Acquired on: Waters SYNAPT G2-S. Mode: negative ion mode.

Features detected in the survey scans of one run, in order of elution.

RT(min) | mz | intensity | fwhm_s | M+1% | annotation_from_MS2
8.76 | 297.242 | 1.7e3 | 16 | - |
8.76 | 315.253 | 1.6e3 | 16 | - |
8.76 | 343.249 | 1.4e3 | 21 | - |
9.17 | 299.259 | 8.4e3 | 20 | 18 |
9.22 | 339.200 | 2.7e4 | 45 | 21 |
9.22 | 297.244 | 1.8e3 | 25 | - |
9.22 | 309.149 | 1.2e3 | 35 | - |
9.44 | 407.186 | 1.4e3 | 45 | 30 |
9.44 | 341.195 | 1.0e3 | 52 | 34 |
9.50 | 307.194 | 2.6e3 | 32 | 17 |
9.50 | 216.854 | 1.1e3 | 33 | - |
9.56 | 116.929 | 2.1e4 | 73 | - |
9.56 | 299.259 | 2.4e3 | 15 | - |
9.56 | 194.906 | 2.2e3 | 152 | - |
9.56 | 431.191 | 1.4e3 | 57 | 43 |
9.64 | 117.929 | 2.6e3 | 149 | - |
9.64 | 274.885 | 2.3e3 | 52 | - |
9.64 | 342.872 | 1.5e3 | 56 | 27 |
9.69 | 238.836 | 1.8e3 | 56 | - |
9.69 | 102.957 | 1.3e3 | 61 | - |
9.69 | 206.898 | 1.2e3 | 60 | - |
9.69 | 410.860 | 1.0e3 | 48 | - |
9.69 | 306.823 | 1.0e3 | 68 | 32 |
9.77 | 341.142 | 2.1e3 | 13 | - |
9.83 | 337.205 | 2.3e3 | 45 | 23 |
9.91 | 100.934 | 6.9e3 | 157 | - |
9.97 | 144.924 | 4.1e3 | 117 | - |
9.97 | 200.859 | 2.1e3 | 81 | - |
9.97 | 222.841 | 1.1e3 | 56 | - |
10.11 | 355.158 | 6.1e4 | 13 | 26 |
10.16 | 101.934 | 1.3e3 | 96 | - |
10.16 | 178.051 | 1.2e3 | 256 | - |
10.30 | 265.148 | 2.2e4 | 28 | 13 |
10.38 | 297.152 | 1.5e4 | 49 | 19 | C16H25O3S-
10.38 | 272.934 | 1.2e3 | 109 | - |
10.38 | 333.134 | 1.2e3 | 32 | - |
10.38 | 365.140 | 1.0e3 | 44 | 22 |
10.50 | 128.929 | 1.0e3 | 177 | - |
10.63 | 293.179 | 1.4e3 | 81 | 19 |
10.71 | 383.189 | 9.9e3 | 16 | - |
